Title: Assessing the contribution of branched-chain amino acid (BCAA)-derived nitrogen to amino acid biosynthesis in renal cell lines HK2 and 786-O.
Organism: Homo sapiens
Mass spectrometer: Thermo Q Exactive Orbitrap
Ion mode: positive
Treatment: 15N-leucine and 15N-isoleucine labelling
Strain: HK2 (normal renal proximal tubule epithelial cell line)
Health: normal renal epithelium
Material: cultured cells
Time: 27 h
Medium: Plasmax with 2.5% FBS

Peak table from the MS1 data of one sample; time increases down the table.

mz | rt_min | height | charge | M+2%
189.086 | 4.25 | 3.3e5 | - | -
204.141 | 4.25 | 2.6e5 | - | -
101.115 | 4.25 | 1.7e5 | - | -
540.445 | 4.25 | 1.5e5 | - | -
204.075 | 4.25 | 1.3e5 | - | -
133.083 | 4.25 | 1.3e5 | - | -
136.075 | 4.28 | 8.3e5 | - | -
85.027 | 4.28 | 4.6e5 | - | -
131.046 | 4.28 | 2.7e5 | - | -
211.068 | 4.28 | 1.4e5 | - | -
611.181 | 4.28 | 1.4e5 | - | -
209.091 | 4.28 | 1.4e5 | - | -
205.120 | 4.30 | 8.0e5 | - | -
145.049 | 4.30 | 7.9e5 | - | -
116.070 | 4.30 | 5.7e5 | - | -
85.028 | 4.30 | 3.4e5 | - | -
584.471 | 4.30 | 9.3e4 | - | -
118.071 | 4.32 | 9.9e5 | - | -
180.044 | 4.32 | 1.9e5 | - | -
192.023 | 4.32 | 1.2e5 | - | -
204.151 | 4.34 | 9.3e5 | - | -
204.204 | 4.34 | 4.7e5 | - | -
204.045 | 4.34 | 3.7e5 | - | -
335.156 | 4.34 | 3.5e5 | - | -
164.066 | 4.34 | 1.5e5 | - | -
117.067 | 4.34 | 1.2e5 | - | -
98.984 | 4.36 | 6.8e5 | - | -
123.040 | 4.36 | 1.5e5 | - | -
204.094 | 4.38 | 5.7e5 | - | -
147.983 | 4.38 | 2.3e5 | - | -
321.201 | 4.38 | 2.1e5 | - | -
127.072 | 4.41 | 6.6e5 | - | -
237.910 | 4.41 | 2.8e5 | - | -
298.096 | 4.41 | 2.2e5 | - | -
413.264 | 4.41 | 2.1e5 | - | -
194.048 | 4.41 | 9.1e4 | - | -
118.094 | 4.43 | 9.0e5 | - | -
176.139 | 4.43 | 6.9e5 | - | -
227.102 | 4.43 | 9.5e4 | - | -
118.093 | 4.45 | 1.0e6 | - | -
118.102 | 4.45 | 6.0e5 | - | -
257.146 | 4.47 | 1.1e6 | 1 | -
140.068 | 4.49 | 8.5e5 | - | -
288.191 | 4.49 | 3.1e5 | - | -
81.044 | 4.51 | 2.5e5 | - | -
109.101 | 4.51 | 1.0e5 | - | -
328.331 | 4.51 | 8.6e4 | - | -
118.096 | 4.53 | 7.8e5 | - | -
222.169 | 4.53 | 2.3e5 | - | -
173.128 | 4.56 | 3.5e5 | - | -
291.069 | 4.56 | 2.8e5 | - | -
88.112 | 4.56 | 2.1e5 | - | -
460.098 | 4.58 | 2.3e5 | - | -
216.057 | 4.58 | 2.3e5 | - | -
136.061 | 4.58 | 2.0e5 | - | -
137.045 | 4.58 | 1.5e5 | - | -
176.065 | 4.58 | 1.4e5 | - | -
121.093 | 4.58 | 1.2e5 | - | -
250.117 | 4.58 | 9.2e4 | - | -
118.103 | 4.60 | 3.0e5 | - | -
139.050 | 4.60 | 2.0e5 | - | -
459.098 | 4.60 | 1.6e5 | - | -
461.096 | 4.60 | 1.6e5 | - | -
419.313 | 4.60 | 1.6e5 | - | -
128.070 | 4.60 | 1.5e5 | - | -
282.029 | 4.60 | 1.4e5 | - | -
235.153 | 4.60 | 1.4e5 | - | -
177.062 | 4.60 | 1.3e5 | - | -
180.101 | 4.60 | 1.3e5 | - | -
164.066 | 4.62 | 1.4e5 | - | -
97.991 | 4.64 | 1.6e5 | - | -
371.229 | 4.64 | 1.1e5 | - | -
257.073 | 4.64 | 9.6e4 | - | -
123.055 | 4.66 | 1.0e6 | 1 | -
300.200 | 4.66 | 1.3e5 | - | -
173.080 | 4.66 | 1.1e5 | - | -
85.047 | 4.66 | 9.0e4 | - | -
157.060 | 4.68 | 4.9e5 | - | -
118.052 | 4.68 | 1.4e5 | - | -
356.278 | 4.68 | 9.3e4 | - | -
425.364 | 4.68 | 9.0e4 | - | -
175.071 | 4.71 | 1.6e5 | - | -
144.927 | 4.71 | 1.0e5 | - | -
234.014 | 4.71 | 8.7e4 | - | -
87.093 | 4.73 | 1.1e6 | - | -
180.044 | 4.73 | 1.3e5 | - | -
119.092 | 4.73 | 1.2e5 | - | -
316.187 | 4.73 | 1.1e5 | - | -
164.091 | 4.73 | 9.5e4 | - | -
156.174 | 4.75 | 8.0e5 | 1 | -
107.070 | 4.75 | 1.4e5 | - | -
111.055 | 4.75 | 1.3e5 | - | -
207.158 | 4.75 | 1.2e5 | - | -
155.117 | 4.77 | 9.3e4 | - | -
104.052 | 4.79 | 4.8e5 | - | -
102.055 | 4.79 | 1.5e5 | - | -
274.909 | 4.82 | 1.2e5 | - | -
277.198 | 4.84 | 1.1e5 | - | -
151.057 | 4.84 | 8.8e4 | - | -
100.112 | 4.86 | 9.5e5 | - | -
139.050 | 4.86 | 2.9e5 | - | -
135.027 | 4.86 | 1.5e5 | - | -
223.095 | 4.86 | 1.3e5 | - | -
155.053 | 4.86 | 8.7e4 | - | -
129.127 | 4.88 | 1.1e5 | - | -
155.106 | 4.88 | 9.9e4 | - | -
112.120 | 4.90 | 1.3e5 | - | -
186.076 | 4.90 | 1.2e5 | - | -
88.050 | 4.90 | 9.7e4 | - | -
145.097 | 4.90 | 8.6e4 | - | -
98.984 | 4.95 | 6.0e5 | - | -
204.086 | 4.95 | 3.5e5 | - | -
222.096 | 4.95 | 1.5e5 | - | -
250.987 | 4.95 | 1.4e5 | - | -
158.083 | 4.95 | 1.2e5 | - | -
137.079 | 4.95 | 8.9e4 | - | -
244.078 | 4.97 | 9.0e5 | 1 | -
138.054 | 4.97 | 8.6e5 | 1 | -
105.953 | 4.97 | 1.5e5 | - | -
236.112 | 4.97 | 1.3e5 | - | -
205.086 | 4.97 | 1.3e5 | - | -
101.115 | 4.97 | 1.1e5 | - | -
187.998 | 4.97 | 1.0e5 | - | -
584.471 | 4.97 | 8.9e4 | - | -
462.144 | 4.99 | 9.4e4 | - | -
260.052 | 4.99 | 9.3e4 | - | -
188.061 | 5.01 | 1.4e5 | - | -
246.094 | 5.01 | 1.2e5 | - | -
207.103 | 5.01 | 1.1e5 | - | -
142.159 | 5.03 | 9.6e5 | - | -
213.122 | 5.03 | 4.8e5 | 1 | -
174.991 | 5.03 | 2.0e5 | - | -
275.257 | 5.03 | 1.2e5 | - | -
194.048 | 5.05 | 2.5e5 | - | -
205.065 | 5.05 | 9.5e4 | - | -
261.089 | 5.05 | 9.1e4 | - | -
250.063 | 5.05 | 8.5e4 | - | -
100.112 | 5.07 | 1.0e6 | - | -
144.080 | 5.07 | 3.9e5 | - | -
246.123 | 5.07 | 1.9e5 | - | -
315.157 | 5.07 | 1.9e5 | - | -
275.103 | 5.07 | 1.5e5 | - | -
227.102 | 5.07 | 1.1e5 | - | -
228.268 | 5.07 | 9.8e4 | - | -
460.147 | 5.07 | 8.8e4 | - | -
146.059 | 5.09 | 7.6e5 | 1 | -
227.078 | 5.09 | 7.5e5 | 1 | -
98.984 | 5.09 | 5.8e5 | - | -
132.080 | 5.09 | 4.4e5 | - | -
130.065 | 5.09 | 3.4e5 | - | -
206.094 | 5.09 | 2.5e5 | - | -
243.052 | 5.09 | 2.1e5 | - | -
416.183 | 5.09 | 1.9e5 | - | -
443.227 | 5.09 | 1.1e5 | - | -
143.072 | 5.09 | 1.0e5 | - | -
95.060 | 5.09 | 9.6e4 | - | -
409.185 | 5.09 | 8.9e4 | - | -
249.060 | 5.12 | 6.5e5 | - | -
158.083 | 5.12 | 2.4e5 | - | -
157.075 | 5.12 | 2.1e5 | - | -
221.091 | 5.12 | 1.6e5 | - | -
175.086 | 5.12 | 1.6e5 | - | -
475.131 | 5.12 | 1.4e5 | - | -
218.091 | 5.12 | 9.8e4 | - | -
191.081 | 5.12 | 9.6e4 | - | -
118.065 | 5.14 | 3.9e5 | - | -
445.163 | 5.14 | 2.0e5 | - | -
205.088 | 5.14 | 1.6e5 | - | -
170.059 | 5.14 | 1.6e5 | - | -
170.117 | 5.14 | 1.4e5 | - | -
188.063 | 5.14 | 1.1e5 | - | -
355.024 | 5.16 | 1.5e5 | - | -
322.153 | 5.16 | 9.8e4 | - | -
289.052 | 5.18 | 2.7e5 | - | -
207.103 | 5.18 | 1.4e5 | - | -
280.164 | 5.20 | 2.2e5 | - | -
127.050 | 5.20 | 1.6e5 | - | -
183.101 | 5.20 | 1.0e5 | - | -
432.067 | 5.20 | 8.6e4 | - | -
131.117 | 5.22 | 9.4e4 | - | -
430.070 | 5.22 | 9.0e4 | - | -
254.993 | 5.24 | 9.5e4 | - | -
244.117 | 5.24 | 9.3e4 | - | -
98.984 | 5.27 | 5.7e5 | - | -
122.081 | 5.27 | 1.5e5 | - | -
217.067 | 5.29 | 1.8e5 | - | -
170.096 | 5.29 | 1.1e5 | - | -
306.253 | 5.31 | 1.2e5 | - | -
266.074 | 5.33 | 1.4e5 | - | -
333.188 | 5.33 | 9.8e4 | - | -
348.988 | 5.35 | 1.0e5 | - | -
128.953 | 5.37 | 1.1e6 | - | -
100.112 | 5.37 | 1.1e6 | - | -
98.984 | 5.37 | 5.7e5 | - | -
112.050 | 5.37 | 1.8e5 | - | -
128.143 | 5.44 | 3.2e5 | - | -
234.917 | 5.44 | 2.9e5 | - | -
190.049 | 5.44 | 2.0e5 | - | -
254.172 | 5.44 | 9.2e4 | - | -
155.046 | 5.44 | 8.8e4 | - | -
